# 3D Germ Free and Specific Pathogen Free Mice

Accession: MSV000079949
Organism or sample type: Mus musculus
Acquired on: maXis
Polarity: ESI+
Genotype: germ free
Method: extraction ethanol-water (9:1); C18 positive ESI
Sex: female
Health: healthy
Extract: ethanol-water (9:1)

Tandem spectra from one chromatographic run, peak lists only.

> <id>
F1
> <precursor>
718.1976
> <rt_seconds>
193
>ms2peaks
372.0991 | 100
196.0334 | 22
174.0492 | 20
378.0883 | 13
223.0752 | 13
215.0464 | 12
569.9770 | 11
649.7807 | 11
440.0063 | 11
512.7651 | 11
541.7885 | 11
543.5945 | 10
379.0951 | 10
462.0287 | 10
537.8350 | 10
458.2678 | 9
309.1198 | 9
397.2220 | 9
663.8003 | 9
595.4023 | 9
174.1488 | 9
367.1225 | 9

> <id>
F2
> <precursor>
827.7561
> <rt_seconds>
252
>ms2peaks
129.1044 | 100
106.0521 | 32
240.1371 | 29
217.0811 | 23
244.1261 | 22
625.3129 | 18
129.0666 | 16
213.0821 | 16
659.9951 | 16
86.0984 | 16
351.1545 | 16
486.2705 | 16
592.2583 | 16
258.1029 | 15
440.2397 | 15
84.0468 | 15
394.1573 | 15
430.2082 | 15
498.2711 | 15
585.2500 | 15
243.1409 | 14
630.3485 | 14

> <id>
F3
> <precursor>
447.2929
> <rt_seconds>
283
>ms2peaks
447.2910 | 100
89.0600 | 13
311.0698 | 12
164.9251 | 10
159.0131 | 10
169.0246 | 10
246.9842 | 9
261.1010 | 9
311.9048 | 8
98.9238 | 8
285.9320 | 8
259.1205 | 8
359.9293 | 8
345.2386 | 7
260.9469 | 7
313.2027 | 7
308.9488 | 7
224.0829 | 6
141.0142 | 6
439.8481 | 6
186.8241 | 6
250.9267 | 6

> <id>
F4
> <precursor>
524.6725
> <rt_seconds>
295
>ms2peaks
160.0428 | 100
333.0960 | 31
191.0820 | 29
106.0645 | 28
381.1545 | 20
117.9990 | 19
333.1320 | 19
174.0571 | 18
218.0800 | 18
426.1897 | 18
146.0581 | 18
216.0855 | 18
395.6825 | 18
390.9753 | 18
334.1596 | 17
192.0503 | 17
413.1588 | 17
306.1300 | 16
361.9005 | 16
392.9194 | 16
134.0652 | 16
376.0931 | 16

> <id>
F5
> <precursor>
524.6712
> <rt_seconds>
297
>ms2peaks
160.0413 | 100
106.0668 | 29
106.0833 | 22
333.0875 | 18
114.0363 | 13
174.0675 | 13
166.0604 | 12
192.0792 | 11
208.1043 | 11
438.1610 | 11
192.0523 | 11
201.0657 | 11
213.0662 | 11
344.9134 | 11
130.0675 | 11
191.0797 | 11
265.1278 | 11
99.9863 | 10
146.0556 | 10
445.9850 | 10
202.0694 | 10
133.9663 | 10

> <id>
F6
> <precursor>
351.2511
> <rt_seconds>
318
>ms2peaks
187.1199 | 100
80.0266 | 17
185.8009 | 16
267.0118 | 13
240.7290 | 13
136.9296 | 13
291.0636 | 13
158.0143 | 13
202.0438 | 13
266.9046 | 13
129.0379 | 13
349.2200 | 12
184.0385 | 11
202.1060 | 11
244.0777 | 11
88.9773 | 11
167.0249 | 10
185.0187 | 10
199.0654 | 10
172.9621 | 10
268.1075 | 10
188.1140 | 10

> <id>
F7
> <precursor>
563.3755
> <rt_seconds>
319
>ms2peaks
563.3778 | 100
338.7792 | 19
286.9612 | 17
386.9565 | 17
370.9716 | 17
442.4864 | 16
197.0262 | 16
294.0558 | 16
123.1146 | 15
338.2087 | 15
390.8296 | 15
394.9352 | 14
292.0549 | 14
531.3497 | 14
398.1570 | 14
151.1099 | 14
265.1701 | 14
282.9078 | 14
349.0159 | 14
172.9886 | 13
290.8679 | 13
461.3707 | 13

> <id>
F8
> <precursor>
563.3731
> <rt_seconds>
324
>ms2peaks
563.3789 | 100
285.0954 | 16
166.1629 | 15
323.6617 | 15
272.9400 | 13
285.1592 | 13
450.9607 | 13
321.0955 | 12
371.1479 | 12
376.0428 | 12
498.4841 | 12
279.0925 | 11
475.0356 | 11
315.0262 | 11
461.9146 | 11
481.2208 | 11
410.9876 | 11
561.4287 | 11
447.1401 | 11
354.1708 | 10
561.3204 | 10
321.9688 | 10

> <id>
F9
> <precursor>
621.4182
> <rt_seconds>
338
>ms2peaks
621.4164 | 100
418.0786 | 16
289.9459 | 15
204.1432 | 13
337.0839 | 12
491.2235 | 12
517.7467 | 12
500.0345 | 12
415.1653 | 11
444.2070 | 11
361.0274 | 10
156.0640 | 10
324.9040 | 10
432.2683 | 10
619.1399 | 10
86.0966 | 9
449.8303 | 9
538.3977 | 9
439.9731 | 9
424.8652 | 8
616.9803 | 8
473.1055 | 8

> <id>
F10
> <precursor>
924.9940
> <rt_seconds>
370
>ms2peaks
922.0087 | 100
923.0113 | 29
437.1912 | 11
893.1609 | 6
507.1136 | 5
921.6388 | 5
337.2590 | 5
434.8261 | 4
921.8741 | 4
453.1840 | 4
770.5076 | 4
919.1421 | 4
920.1669 | 4
462.9051 | 4
922.1809 | 4
353.0757 | 4
528.0878 | 4
921.2888 | 4
439.1936 | 4
181.9439 | 4
789.9858 | 4
319.1927 | 4

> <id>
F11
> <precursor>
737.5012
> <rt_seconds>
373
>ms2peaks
737.5020 | 100
437.1897 | 70
184.0738 | 25
336.0810 | 19
175.0367 | 19
551.1250 | 17
381.2300 | 16
296.1630 | 15
479.0868 | 15
117.0164 | 14
305.0930 | 14
279.0761 | 13
446.0398 | 13
579.0203 | 13
153.0884 | 13
470.1139 | 12
584.2794 | 12
726.4080 | 12
475.0272 | 11
464.8875 | 10
735.0863 | 10
484.0116 | 10

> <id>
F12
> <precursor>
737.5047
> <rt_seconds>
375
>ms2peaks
737.5013 | 100
437.1955 | 40
239.1684 | 16
175.1631 | 15
448.2133 | 14
458.2726 | 14
438.1962 | 12
346.1184 | 12
268.9876 | 12
655.7439 | 12
522.1576 | 12
158.0196 | 11
184.0710 | 11
131.0011 | 11
264.9958 | 11
538.5873 | 11
149.0135 | 11
223.0695 | 11
254.1458 | 11
639.4052 | 10
466.2733 | 10
180.9053 | 10

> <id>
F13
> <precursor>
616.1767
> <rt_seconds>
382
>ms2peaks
616.1755 | 100
557.1646 | 39
558.1703 | 26
614.1824 | 16
555.1566 | 7
191.1196 | 6
498.1513 | 6
556.1704 | 5
184.1034 | 5
593.9630 | 5
586.6553 | 5
437.2099 | 4
164.9148 | 4
586.2028 | 4
353.0159 | 4
442.4950 | 4
536.4437 | 4
156.0788 | 4
377.1964 | 4
573.1469 | 4
377.1578 | 4
334.8249 | 4

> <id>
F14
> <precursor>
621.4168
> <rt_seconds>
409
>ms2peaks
621.4185 | 100
618.1892 | 22
559.1625 | 18
167.0483 | 18
461.2433 | 14
429.1292 | 13
440.7910 | 13
563.0933 | 12
549.1428 | 12
542.2934 | 11
456.8947 | 11
337.1024 | 11
104.1088 | 10
560.0643 | 10
211.0167 | 10
350.9576 | 10
539.9999 | 9
602.1154 | 9
176.1141 | 9
393.1167 | 9
363.1762 | 8
619.3629 | 8

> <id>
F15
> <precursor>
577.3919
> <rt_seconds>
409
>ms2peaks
577.3943 | 100
238.9686 | 15
371.1560 | 15
179.1183 | 13
184.0766 | 12
168.9911 | 11
389.8679 | 11
481.2170 | 11
510.1627 | 11
360.0086 | 10
310.7755 | 10
165.0094 | 10
118.9164 | 10
180.8972 | 10
459.2858 | 10
227.9981 | 9
337.2082 | 9
511.9602 | 9
444.1486 | 8
575.3528 | 8
418.9003 | 8
518.3225 | 8

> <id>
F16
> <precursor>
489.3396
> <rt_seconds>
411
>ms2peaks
489.3395 | 100
420.1850 | 13
477.7869 | 10
419.1814 | 9
402.1633 | 9
437.1896 | 9
136.9298 | 8
365.1546 | 8
401.1723 | 7
214.9213 | 7
383.1606 | 7
351.2667 | 7
319.1930 | 6
375.0031 | 6
487.2886 | 6
256.2670 | 6
438.1937 | 6
443.2107 | 6
309.0397 | 6
160.9617 | 6
407.2127 | 6
424.2265 | 5

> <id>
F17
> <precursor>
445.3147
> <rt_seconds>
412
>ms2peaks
445.3130 | 100
419.1788 | 12
146.1038 | 10
384.7509 | 9
111.0667 | 9
97.9928 | 8
208.1619 | 8
275.9997 | 8
272.9370 | 8
383.1638 | 8
219.0647 | 7
229.0257 | 7
365.1449 | 7
420.1818 | 6
280.0567 | 6
393.3295 | 5
424.2838 | 5
205.1101 | 5
337.0768 | 5
315.0971 | 5
419.2339 | 4
104.1047 | 3

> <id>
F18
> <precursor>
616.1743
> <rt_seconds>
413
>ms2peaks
616.1744 | 100
557.1605 | 62
498.1491 | 13
614.1652 | 12
513.3907 | 10
125.0966 | 10
557.4040 | 10
339.3468 | 9
570.1760 | 9
256.9258 | 9
89.0580 | 8
501.1149 | 8
531.5558 | 8
558.1666 | 8
558.2491 | 8
405.1530 | 7
357.1548 | 7
561.2025 | 7
514.1297 | 6
334.1666 | 6
499.1605 | 6
573.3702 | 6

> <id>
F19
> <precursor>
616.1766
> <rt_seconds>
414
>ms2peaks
616.1765 | 100
557.1573 | 67
558.1658 | 31
421.1648 | 11
342.3485 | 11
216.8896 | 11
313.1941 | 11
597.3583 | 11
355.0653 | 10
614.1699 | 10
271.1137 | 10
151.9541 | 9
442.1101 | 9
191.0508 | 9
373.1149 | 9
498.1620 | 9
115.0335 | 9
264.2612 | 9
359.1448 | 8
479.9873 | 8
573.2892 | 8
413.2675 | 8

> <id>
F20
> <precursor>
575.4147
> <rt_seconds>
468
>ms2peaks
575.4142 | 100
447.0437 | 12
207.0934 | 11
408.1397 | 11
294.1515 | 10
157.0838 | 9
265.1121 | 9
533.3177 | 9
503.1287 | 9
194.1130 | 8
314.2578 | 8
312.8744 | 8
539.1683 | 7
184.0738 | 7
477.2567 | 7
465.8524 | 7
495.2012 | 7
533.0606 | 7
573.0375 | 6
310.9365 | 6
467.2049 | 6
573.4374 | 6

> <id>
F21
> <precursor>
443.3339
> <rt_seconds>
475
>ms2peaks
443.3329 | 100
90.9760 | 14
116.9518 | 10
128.9545 | 10
163.0159 | 9
82.9460 | 9
288.9177 | 9
187.1040 | 8
189.1105 | 8
142.9492 | 7
357.2376 | 7
411.3303 | 7
378.2742 | 6
303.9377 | 6
225.0867 | 6
307.1100 | 6
387.2461 | 6
385.1561 | 5
208.1273 | 5
362.9145 | 4
437.6743 | 4
300.8060 | 4

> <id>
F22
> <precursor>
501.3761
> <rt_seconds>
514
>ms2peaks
501.3752 | 100
74.0365 | 17
499.3183 | 15
225.9790 | 14
314.8707 | 14
361.3064 | 14
221.1137 | 13
287.2843 | 13
301.1919 | 13
357.1958 | 12
159.0003 | 12
162.0603 | 12
496.2138 | 12
305.2348 | 11
223.1672 | 10
259.0484 | 10
499.3716 | 10
408.7938 | 10
438.0860 | 10
143.1060 | 9
361.1591 | 9
184.8834 | 9

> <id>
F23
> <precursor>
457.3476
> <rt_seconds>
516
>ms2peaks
457.3482 | 100
455.3063 | 12
222.8851 | 8
107.0868 | 7
326.1770 | 7
374.9988 | 7
267.0444 | 7
373.2225 | 7
149.0861 | 7
291.2299 | 6
93.0659 | 6
283.2624 | 6
311.1676 | 6
318.3621 | 6
154.0564 | 6
411.2858 | 6
320.1308 | 5
309.1547 | 5
419.1194 | 5
273.1929 | 5
358.1586 | 5
203.0935 | 4

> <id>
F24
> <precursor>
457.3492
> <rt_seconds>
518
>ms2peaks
457.3493 | 100
261.0558 | 18
99.0997 | 16
245.0851 | 14
176.9855 | 12
336.1683 | 11
137.0623 | 10
455.3157 | 10
411.2859 | 10
301.0267 | 9
403.1709 | 9
143.9396 | 8
162.0124 | 7
455.2598 | 7

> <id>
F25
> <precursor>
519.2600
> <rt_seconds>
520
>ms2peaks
519.2590 | 100
517.3441 | 18
251.0463 | 15
252.0583 | 12
365.1827 | 11
364.1891 | 11
308.1212 | 10
516.3624 | 10
495.6701 | 10
330.1238 | 10
195.0308 | 9
162.9018 | 9
393.2662 | 9
372.6968 | 8
357.7414 | 8
419.2296 | 8
349.3095 | 8
475.9591 | 8
326.2167 | 8
381.3328 | 7
475.3305 | 7
517.4109 | 7

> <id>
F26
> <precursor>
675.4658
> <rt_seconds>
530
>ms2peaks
675.4651 | 100
350.2157 | 22
348.2698 | 16
175.1286 | 16
557.3759 | 15
273.1239 | 13
291.2367 | 13
661.2774 | 12
326.1662 | 11
499.1411 | 11
581.2797 | 11
460.3508 | 11
574.4036 | 11
673.4272 | 11
437.1835 | 10
347.2578 | 10
407.2403 | 10
509.3630 | 10
672.4484 | 10
293.2042 | 10
658.9740 | 10
135.0058 | 9

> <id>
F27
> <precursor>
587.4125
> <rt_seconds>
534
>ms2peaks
587.4159 | 100
246.2287 | 11
255.1543 | 10
189.0040 | 10
185.1352 | 10
572.3621 | 10
260.0869 | 9
441.3209 | 9
346.7841 | 8
264.2615 | 8
329.2071 | 8
331.1649 | 8
219.0057 | 8
384.9846 | 8
124.0118 | 7
271.1336 | 7
447.5230 | 7
457.2770 | 7
318.9904 | 7
325.2086 | 7
358.1513 | 7
247.2091 | 7

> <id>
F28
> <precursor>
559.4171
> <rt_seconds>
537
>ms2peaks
559.4172 | 100
359.1639 | 17
265.1735 | 16
259.8913 | 13
219.0292 | 13
90.9780 | 12
515.1220 | 12
308.0827 | 11
184.8864 | 10
179.1075 | 10
213.1500 | 9
79.8916 | 9
331.1575 | 8
557.3682 | 8
280.1297 | 7
164.9276 | 7
208.8937 | 7
438.1236 | 7
446.7116 | 7
390.2287 | 7
244.1463 | 6
470.1439 | 6

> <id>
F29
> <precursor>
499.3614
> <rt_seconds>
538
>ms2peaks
499.3578 | 100
323.3687 | 16
179.1022 | 15
87.0417 | 14
263.1414 | 14
300.2996 | 13
105.0133 | 12
135.1121 | 12
329.1963 | 12
413.4943 | 12
497.3445 | 11
223.0871 | 11
359.2243 | 11
282.9315 | 10
243.1194 | 10
289.2051 | 10
381.0670 | 9
473.3953 | 9
121.1070 | 9
222.0166 | 9
476.2758 | 9
175.1498 | 8

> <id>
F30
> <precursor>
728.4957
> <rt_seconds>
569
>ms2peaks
685.4338 | 100
686.4400 | 79
728.4980 | 21
687.4333 | 21
339.2861 | 17
186.1219 | 15
117.0910 | 14
685.5558 | 10
215.1452 | 9
244.1708 | 8
392.2973 | 8
315.2941 | 7
337.2220 | 7
273.1894 | 7
385.6864 | 7
552.5157 | 7
167.1019 | 7
302.2243 | 7
233.1750 | 7
620.4404 | 7
367.3179 | 6
667.2866 | 6

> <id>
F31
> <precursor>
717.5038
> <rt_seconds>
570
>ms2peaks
184.0731 | 100
215.1404 | 31
117.0919 | 29
175.1342 | 28
233.1743 | 23
176.1323 | 21
389.2461 | 20
575.4950 | 19
244.1679 | 18
364.2333 | 17
204.0862 | 17
185.0749 | 16
302.2083 | 16
87.0422 | 15
186.1263 | 15
297.0494 | 15
190.9036 | 15
157.0812 | 14
234.1802 | 14
284.8537 | 14
649.0609 | 14
83.8773 | 14

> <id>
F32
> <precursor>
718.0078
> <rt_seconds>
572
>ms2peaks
184.0732 | 100
186.1258 | 43
175.1348 | 40
117.0905 | 26
115.0762 | 17
157.1061 | 17
164.9225 | 15
235.1609 | 15
260.9756 | 15
226.9545 | 15
203.1247 | 14
233.1779 | 14
289.9762 | 14
331.7292 | 14
419.9705 | 13
244.1662 | 13
88.0311 | 13
215.1413 | 13
273.1831 | 13
75.9802 | 12
331.2045 | 12
185.0783 | 12

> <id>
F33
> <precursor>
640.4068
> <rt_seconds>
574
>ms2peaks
640.4059 | 100
200.1205 | 53
203.1309 | 30
87.0420 | 24
311.2922 | 18
115.0781 | 16
185.1184 | 16
258.1599 | 14
417.2487 | 13
46.9848 | 13
457.6796 | 12
251.1590 | 12
273.0412 | 12
522.6555 | 12
339.3166 | 11
574.3548 | 11
336.9333 | 11
145.0833 | 11
267.2518 | 10
338.8517 | 10
361.2946 | 10
562.5113 | 10

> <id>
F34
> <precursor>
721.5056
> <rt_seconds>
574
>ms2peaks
184.0737 | 100
685.4327 | 28
607.3857 | 25
185.0787 | 21
361.2671 | 17
719.4774 | 16
233.1831 | 11
185.1103 | 11
718.5652 | 10
117.0917 | 9
611.0284 | 9
480.3349 | 9
364.2554 | 8
495.2533 | 8
313.2604 | 8
551.3181 | 8
87.0415 | 8
563.3744 | 8
599.4919 | 8
621.4007 | 8
186.1259 | 7
197.1123 | 7

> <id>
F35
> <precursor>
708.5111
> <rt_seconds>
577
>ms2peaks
607.3925 | 100
551.3273 | 68
664.4581 | 65
608.3947 | 64
495.2675 | 57
663.4528 | 39
552.3339 | 37
609.3862 | 25
184.0733 | 25
124.9986 | 21
665.4510 | 21
708.5142 | 21
496.2690 | 17
368.8494 | 13
327.3373 | 12
381.3031 | 12
412.2616 | 11
663.5592 | 11
647.3499 | 11
182.8968 | 11
497.3392 | 11
301.0332 | 10

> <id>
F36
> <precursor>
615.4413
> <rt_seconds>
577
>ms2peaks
615.4425 | 100
266.9954 | 9
561.7390 | 9
344.7764 | 9
232.7586 | 9
122.1064 | 9
352.8138 | 8
70.9998 | 8
227.1279 | 8
321.1308 | 8
401.2967 | 8
532.0092 | 8
329.1921 | 8
173.0747 | 8
331.1679 | 8
291.2060 | 7
200.1382 | 7
415.2740 | 7
483.2632 | 7
223.1283 | 7
270.9892 | 6
273.0875 | 6

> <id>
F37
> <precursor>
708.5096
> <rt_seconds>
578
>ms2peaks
607.3885 | 100
663.4515 | 90
608.3912 | 66
184.0736 | 53
551.3302 | 51
495.2639 | 44
664.4532 | 34
552.3336 | 27
496.2671 | 19
108.0866 | 15
708.5125 | 12
609.4002 | 11
117.0942 | 11
439.1801 | 10
538.3364 | 10
353.1234 | 10
574.3692 | 10
487.3836 | 9
663.5991 | 9
539.3931 | 9
705.5192 | 9
134.0885 | 9

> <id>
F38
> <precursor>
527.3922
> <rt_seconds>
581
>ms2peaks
527.3896 | 100
324.0263 | 11
263.2377 | 9
381.3382 | 9
467.0108 | 9
184.8889 | 8
292.3027 | 8
525.3409 | 8
165.0500 | 8
93.0678 | 7
111.1167 | 7
190.8969 | 7
282.9678 | 7
290.9754 | 7
327.2079 | 6
525.4328 | 6
331.3127 | 6
345.1456 | 6
382.3326 | 6
80.9468 | 6
342.1755 | 6
466.3023 | 6

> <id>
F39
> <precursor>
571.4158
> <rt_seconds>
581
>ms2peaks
571.4153 | 100
550.3115 | 12
298.9503 | 11
133.0915 | 11
223.1670 | 11
395.1917 | 11
139.0756 | 10
233.2441 | 10
285.2899 | 9
283.2789 | 9
371.2114 | 9
372.2398 | 9
515.2026 | 8
147.1144 | 8
419.2453 | 8
441.4455 | 8
284.3036 | 7
555.4343 | 7
163.1072 | 7
327.1684 | 7
568.3639 | 7
217.1033 | 7

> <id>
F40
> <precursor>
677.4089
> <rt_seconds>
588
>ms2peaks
607.3896 | 100
663.4494 | 97
495.2657 | 84
551.3329 | 83
677.4043 | 67
608.3977 | 32
184.0710 | 29
552.3239 | 27
496.2650 | 25
664.4488 | 22
391.3801 | 17
520.6046 | 16
184.1087 | 16
135.0867 | 16
439.2560 | 15
204.9818 | 15
320.8391 | 15
573.3800 | 15
611.3837 | 15
383.1535 | 13
196.8923 | 13
342.7662 | 13

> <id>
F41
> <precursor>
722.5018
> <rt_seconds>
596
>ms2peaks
685.4335 | 100
184.0719 | 35
686.4361 | 22
551.3280 | 11
607.3840 | 9
663.4507 | 8
664.4583 | 7
551.5122 | 6
195.7976 | 6
703.4285 | 6
552.3249 | 6
215.1688 | 6
623.0284 | 6
175.1365 | 5
157.1186 | 5
423.2726 | 5
607.4578 | 5
552.5200 | 5
357.1436 | 5
363.1758 | 5
685.5611 | 5
510.9166 | 4

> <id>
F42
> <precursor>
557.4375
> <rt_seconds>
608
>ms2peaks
557.4350 | 100
184.8858 | 15
215.0696 | 13
284.8171 | 13
554.8912 | 11
515.3319 | 11
115.0804 | 10
215.9597 | 9
550.0083 | 9
374.2292 | 9
285.8174 | 9
133.0886 | 8
222.8583 | 8
228.8870 | 8
255.2811 | 8
362.0174 | 8
518.9863 | 8
225.0180 | 7
538.8401 | 7
205.1183 | 7
356.1899 | 7
551.6743 | 7

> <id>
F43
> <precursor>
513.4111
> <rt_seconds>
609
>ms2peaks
513.4111 | 100
156.9492 | 19
343.7993 | 18
408.7903 | 18
286.0898 | 18
257.0056 | 17
137.0970 | 17
309.8087 | 16
243.0572 | 16
283.2616 | 15
469.3253 | 15
217.0508 | 15
381.8122 | 14
464.6944 | 14
511.3661 | 14
212.8134 | 13
200.9632 | 12
346.7913 | 12
231.0938 | 12
256.2623 | 12
208.9540 | 11
379.8017 | 11

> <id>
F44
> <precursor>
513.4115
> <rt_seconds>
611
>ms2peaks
513.4107 | 100
378.3319 | 13
323.8045 | 12
188.9054 | 11
382.3326 | 11
318.7932 | 10
143.0109 | 10
447.3878 | 10
216.1525 | 10
385.1714 | 9
120.0199 | 9
455.3146 | 9
457.3146 | 9
212.0832 | 9
469.3181 | 8
124.0847 | 8
471.5065 | 8
221.1168 | 8
284.2652 | 8
401.4800 | 7
286.8432 | 7
511.2713 | 7

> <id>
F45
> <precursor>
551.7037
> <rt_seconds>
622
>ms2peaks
171.0021 | 100
240.8834 | 100
149.8443 | 85
190.8909 | 81
293.1872 | 81
509.3047 | 80
117.9578 | 76
156.9990 | 76
205.1127 | 76
132.9900 | 75
510.4134 | 74
549.4216 | 72
157.1011 | 70
173.1246 | 70
140.0690 | 69
385.1234 | 69
533.0877 | 69
177.1098 | 68
217.0038 | 68
82.9496 | 67
200.1243 | 67
238.9068 | 67

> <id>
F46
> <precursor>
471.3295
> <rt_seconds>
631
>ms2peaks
471.3320 | 100
469.3903 | 28
176.0693 | 16
184.8877 | 15
311.3119 | 13
137.0043 | 13
140.9623 | 13
362.3206 | 13
204.9223 | 12
316.7932 | 12
357.1404 | 12
245.0824 | 11
264.9925 | 11
264.7887 | 11
305.8506 | 10
310.8351 | 10
431.3475 | 10
216.9222 | 9
174.9737 | 9
242.8468 | 8
468.0520 | 8
394.9358 | 7

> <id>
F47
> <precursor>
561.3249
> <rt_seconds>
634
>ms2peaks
559.5141 | 100
559.3844 | 69
561.3235 | 52
515.3259 | 21
282.2807 | 16
310.3083 | 15
345.0283 | 14
184.8856 | 14
350.0905 | 14
559.6788 | 13
139.0735 | 13
274.1536 | 12
352.8184 | 12
484.9177 | 12
491.8190 | 12
558.8467 | 12
517.3366 | 11
250.2661 | 11
357.2757 | 11
132.0749 | 10
321.1387 | 10
558.3112 | 10

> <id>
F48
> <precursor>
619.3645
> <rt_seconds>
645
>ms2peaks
619.3638 | 100
617.3964 | 33
559.5119 | 20
284.8122 | 16
134.9999 | 16
279.1919 | 14
562.9505 | 14
176.0688 | 14
616.5711 | 14
107.9648 | 14
87.0434 | 13
404.2328 | 13
282.6970 | 13
422.2258 | 13
120.0068 | 12
291.1754 | 12
223.1164 | 12
203.0990 | 11
617.1818 | 11
286.8094 | 11
311.1288 | 11
452.9803 | 11

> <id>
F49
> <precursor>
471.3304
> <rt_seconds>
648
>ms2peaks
471.3301 | 100
469.3749 | 23
184.8786 | 15
223.7738 | 14
134.0170 | 14
207.0965 | 14
216.9223 | 13
468.2545 | 13
355.2010 | 12
271.1471 | 12
138.9025 | 11
133.9848 | 11
384.6616 | 11
216.1121 | 10
162.9097 | 10
163.0213 | 10
427.2677 | 10
118.9620 | 10
371.2290 | 10
411.2223 | 10
469.3262 | 10
198.9258 | 9

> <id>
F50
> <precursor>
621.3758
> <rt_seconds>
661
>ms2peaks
313.1803 | 100
619.3653 | 48
553.3890 | 44
554.3920 | 39
532.4135 | 18
555.3874 | 18
619.4468 | 18
216.9285 | 15
314.1856 | 14
158.9697 | 14
610.0524 | 13
90.9817 | 12
264.2032 | 12
343.1583 | 12
159.0080 | 12
553.4596 | 11
300.8922 | 11
321.1668 | 10
242.8466 | 10
140.1044 | 10
574.3561 | 10
314.2189 | 10

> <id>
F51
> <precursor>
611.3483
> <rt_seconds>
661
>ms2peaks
553.3873 | 100
313.1798 | 95
554.3902 | 37
327.3310 | 31
281.2966 | 14
314.1808 | 13
107.0046 | 12
282.2741 | 12
263.1922 | 12
554.4749 | 12
479.0082 | 12
311.3139 | 12
310.3153 | 11
609.3835 | 11
320.8605 | 11
281.1987 | 10
293.2009 | 10
83.0583 | 10
457.2980 | 10
565.5718 | 10
508.0899 | 10
578.3888 | 10

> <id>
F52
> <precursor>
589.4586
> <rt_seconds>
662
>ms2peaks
587.5450 | 100
216.9189 | 7
265.0135 | 7
146.0003 | 6
361.0952 | 5
358.1548 | 5
587.6607 | 5
115.0741 | 5
587.6188 | 5
238.9252 | 5
501.3296 | 5
587.4160 | 5
90.9741 | 5
587.3534 | 5
400.2624 | 5
321.9830 | 4
280.9086 | 4
367.1490 | 4
320.3443 | 4
420.9936 | 3
495.0150 | 3
534.9114 | 3

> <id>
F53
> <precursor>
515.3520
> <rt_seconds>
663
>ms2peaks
515.3533 | 100
90.9741 | 30
184.8856 | 23
426.7846 | 20
170.9657 | 15
163.0007 | 15
408.7822 | 15
209.0229 | 14
445.2589 | 14
513.4968 | 14
397.8005 | 14
384.1696 | 13
104.9908 | 13
229.2451 | 13
292.1738 | 13
260.2502 | 12
181.0092 | 12
191.1140 | 12
428.2437 | 11
469.2950 | 11
212.9236 | 10
253.8698 | 10

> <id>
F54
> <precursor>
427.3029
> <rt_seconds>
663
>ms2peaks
427.2999 | 100
425.3593 | 13
116.1554 | 10
208.9881 | 9
260.9430 | 9
226.9571 | 8
391.2418 | 8
409.3968 | 8
190.8968 | 8
329.2317 | 8
369.1671 | 8
384.3678 | 7
239.0601 | 7
324.3257 | 7
343.1320 | 7
188.9490 | 7
209.1203 | 7
233.0527 | 7
176.0714 | 7
365.9839 | 7
239.0970 | 6
309.2801 | 6

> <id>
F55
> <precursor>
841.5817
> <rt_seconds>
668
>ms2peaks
229.1417 | 100
258.1610 | 96
203.1298 | 71
200.1203 | 61
516.3239 | 48
233.1720 | 46
218.9219 | 38
311.8982 | 36
475.9860 | 36
244.1635 | 35
505.8662 | 34
328.8904 | 32
261.1638 | 32
838.5596 | 32
351.0027 | 31
420.8763 | 30
584.6601 | 30
841.5912 | 29
739.6164 | 29
226.9548 | 28
400.3787 | 28
157.1215 | 28

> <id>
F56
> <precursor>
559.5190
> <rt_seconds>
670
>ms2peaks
559.5202 | 100
557.4348 | 12
242.8477 | 12
184.8877 | 10
515.3163 | 10
310.8361 | 10
242.9778 | 9
491.3842 | 9
242.2873 | 9
351.1636 | 9
536.4046 | 9
540.2512 | 8
106.9763 | 8
82.9446 | 8
158.9661 | 8
135.0041 | 8
457.2788 | 8
225.8817 | 8
325.3247 | 7
140.0428 | 7
149.9984 | 7
220.9820 | 7

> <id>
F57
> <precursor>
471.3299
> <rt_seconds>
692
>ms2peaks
471.3277 | 100
469.3732 | 22
149.9906 | 20
102.0824 | 18
140.9033 | 18
233.0443 | 18
297.0293 | 17
80.9505 | 17
134.0192 | 17
176.0587 | 17
206.8962 | 16
162.0480 | 15
190.8945 | 15
415.2872 | 15
468.4133 | 15
211.0513 | 14
261.0658 | 14
429.2898 | 14
170.0393 | 13
343.1277 | 13
268.2025 | 13
336.8032 | 13

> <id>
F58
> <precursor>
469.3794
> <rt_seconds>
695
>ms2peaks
184.8980 | 100
287.1734 | 100
364.8069 | 85
214.9593 | 84
242.8487 | 84
132.9215 | 83
426.1943 | 83
215.1750 | 81
162.9966 | 78
286.8446 | 78
467.3687 | 78
202.0414 | 72
343.2215 | 72
212.2226 | 68
384.2834 | 68
172.1194 | 67
372.3098 | 67
385.2426 | 67
417.2706 | 65
275.0397 | 64
467.4132 | 64
467.5277 | 64

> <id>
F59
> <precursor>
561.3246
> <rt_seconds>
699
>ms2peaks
559.5168 | 100
561.3218 | 94
559.3773 | 71
457.2665 | 21
559.4636 | 19
515.3257 | 17
559.5712 | 17
162.9957 | 16
185.8852 | 15
539.4130 | 15
310.9505 | 14
490.3208 | 14
110.0696 | 14
226.9546 | 14
513.3281 | 14
536.3978 | 14
533.2809 | 14
135.0059 | 13
282.2851 | 13
468.6583 | 13
317.2744 | 12
322.9863 | 12

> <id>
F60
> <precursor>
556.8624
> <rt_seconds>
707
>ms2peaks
216.9280 | 100
554.3813 | 60
511.9417 | 59
262.9189 | 56
120.9889 | 55
203.1333 | 55
553.3895 | 53
135.0012 | 51
158.9624 | 51
299.2807 | 51
322.8683 | 50
421.2310 | 50
295.1512 | 47
355.2117 | 47
415.1207 | 46
89.0599 | 45
133.0897 | 45
322.9827 | 45
351.1696 | 45
539.5790 | 45
554.8448 | 45
372.1712 | 44

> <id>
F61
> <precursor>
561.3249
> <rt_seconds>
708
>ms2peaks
559.5187 | 100
561.3245 | 74
559.3808 | 61
515.3203 | 31
282.2746 | 21
558.9820 | 20
268.8242 | 18
310.3161 | 17
158.9728 | 15
124.0914 | 15
494.9929 | 15
90.9817 | 14
335.0211 | 14
107.9649 | 14
218.9202 | 14
297.7247 | 14
513.2872 | 14
180.9852 | 13
309.3154 | 13
526.4443 | 13
82.9442 | 13
242.0417 | 13

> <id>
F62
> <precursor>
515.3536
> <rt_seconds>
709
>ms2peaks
515.3549 | 100
99.9702 | 21
176.0649 | 15
513.4146 | 15
378.0378 | 15
132.9945 | 15
188.9490 | 15
471.7954 | 14
218.9406 | 14
240.9695 | 14
324.0404 | 14
474.1385 | 14
80.9494 | 13
252.8759 | 13
511.3698 | 13
218.8053 | 12
364.8478 | 12
500.9675 | 12
513.8001 | 12
120.9799 | 12
184.8816 | 12
336.8023 | 12

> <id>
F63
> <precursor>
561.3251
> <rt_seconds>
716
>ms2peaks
559.5166 | 100
559.3798 | 85
561.3275 | 71
90.9786 | 22
226.9473 | 18
255.2305 | 18
515.3161 | 18
158.9660 | 16
254.9511 | 16
134.0255 | 15
162.9399 | 15
221.9721 | 14
397.1943 | 14
254.9797 | 14
98.9178 | 14
559.5745 | 14
176.0691 | 13
405.2093 | 13
196.8617 | 12
289.0394 | 12
341.1474 | 12
559.7910 | 12
